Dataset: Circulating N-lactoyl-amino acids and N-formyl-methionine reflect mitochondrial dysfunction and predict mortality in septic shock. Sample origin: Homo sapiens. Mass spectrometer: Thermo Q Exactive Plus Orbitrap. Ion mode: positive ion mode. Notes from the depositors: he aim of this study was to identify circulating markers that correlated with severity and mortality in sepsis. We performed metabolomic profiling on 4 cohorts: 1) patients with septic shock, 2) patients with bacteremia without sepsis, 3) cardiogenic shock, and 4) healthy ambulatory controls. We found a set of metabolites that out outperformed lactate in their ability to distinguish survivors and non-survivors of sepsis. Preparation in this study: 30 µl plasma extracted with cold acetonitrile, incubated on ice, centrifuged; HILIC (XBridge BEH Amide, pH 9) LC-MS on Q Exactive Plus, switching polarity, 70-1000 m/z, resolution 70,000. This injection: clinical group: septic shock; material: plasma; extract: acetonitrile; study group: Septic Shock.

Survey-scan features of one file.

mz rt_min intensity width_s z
482.324 1.73 2.3e6 6 1
480.309 1.73 1.3e6 6 1
478.293 1.75 1.5e6 7 1
398.132 1.75 1.3e6 35 -
398.126 1.75 1.2e6 35 -
100.076 1.79 7.9e7 5 -
454.293 1.79 1.4e6 6 1
100.076 1.85 1.2e8 8 1
296.122 1.85 8.0e6 11 1
101.079 1.85 7.4e6 8 1
381.367 1.85 4.5e6 8 1
245.070 1.87 2.7e7 12 1
225.999 1.87 2.1e6 18 1
129.066 1.89 1.9e6 10 1
207.059 1.95 1.2e7 16 1
200.103 1.95 1.2e6 13 1
185.128 2.07 1.3e7 13 1
170.118 2.07 6.9e6 14 1
243.055 2.07 1.7e6 47 -
143.082 2.07 1.6e6 13 1
173.128 2.09 1.2e6 13 1
420.135 2.17 1.3e6 25 1
116.071 2.17 1.2e6 6 1
398.153 2.19 1.6e8 36 1
153.066 2.21 1.1e7 7 -
116.071 2.21 1.2e6 12 1
153.066 2.27 1.3e7 8 1
524.371 2.27 7.6e6 30 1
544.339 2.27 3.0e6 30 1
522.355 2.29 6.0e6 28 1
520.340 2.31 5.8e6 23 1
496.340 2.35 4.5e7 24 1
316.248 2.35 1.8e6 29 1
354.127 2.37 3.8e7 25 1
518.322 2.37 4.0e6 12 1
314.233 2.37 2.1e6 27 1
350.117 2.43 2.5e6 25 1
121.072 2.60 1.8e6 10 1
158.093 2.60 1.7e6 11 1
172.040 2.64 2.1e6 9 1
116.071 2.70 1.6e6 12 1
325.216 2.70 1.3e6 21 1
128.082 2.79 1.2e6 10 1
291.236 2.85 1.6e7 22 1
310.201 2.85 3.4e6 22 1
288.217 2.85 1.7e6 21 1
183.074 2.85 1.4e6 11 1
577.264 2.91 1.0e7 31 1
599.246 2.91 3.8e6 21 1
186.051 2.91 1.9e6 23 -
414.148 2.93 1.1e7 19 1
151.062 3.01 1.5e6 12 1
218.048 3.05 1.7e6 12 1
312.116 3.08 1.6e6 10 1
143.082 3.08 1.5e6 21 1
159.028 3.12 7.0e6 6 1
175.002 3.12 1.7e6 6 1
137.046 3.16 3.1e7 6 1
286.201 3.16 1.2e7 13 1
247.144 3.16 3.5e6 11 1
250.105 3.20 8.2e6 7 1
136.048 3.22 4.7e6 8 1
172.119 3.22 1.2e6 11 -
114.062 3.24 7.4e6 12 1
690.323 3.24 3.3e6 9 1
114.053 3.24 2.0e6 9 -
249.107 3.24 1.6e6 8 -
114.059 3.24 1.4e6 8 -
114.073 3.26 2.6e6 12 -
227.125 3.27 1.6e8 8 1
228.122 3.27 3.7e6 9 1
332.243 3.27 1.2e6 13 1
114.066 3.29 1.1e9 13 1
115.069 3.29 5.0e7 11 1
115.063 3.29 1.3e7 12 -
118.086 3.29 1.4e6 49 -
166.072 3.37 4.4e6 11 1
115.050 3.39 1.4e6 5 -
494.266 3.43 1.7e7 12 1
414.148 3.43 5.0e6 16 1
247.092 3.43 2.4e6 9 1
260.186 3.43 2.1e6 10 1
115.050 3.43 1.9e6 6 1
530.159 3.43 1.6e6 31 1
247.637 3.45 4.4e7 12 2
100.112 3.45 1.4e6 5 1
271.092 3.47 3.4e6 9 1
116.107 3.47 1.7e6 5 -
257.150 3.49 1.6e6 11 1
181.053 3.56 5.4e6 9 1
574.185 3.58 1.4e6 30 -
227.175 3.60 2.1e6 6 1
245.150 3.66 2.0e6 6 1
516.180 3.66 1.6e6 6 1
243.134 3.68 1.0e7 7 1
158.154 3.68 3.0e6 5 1
448.051 3.68 1.3e6 22 -
100.051 3.68 1.2e6 7 1
464.192 3.68 1.2e6 8 1
560.206 3.70 1.9e7 5 1
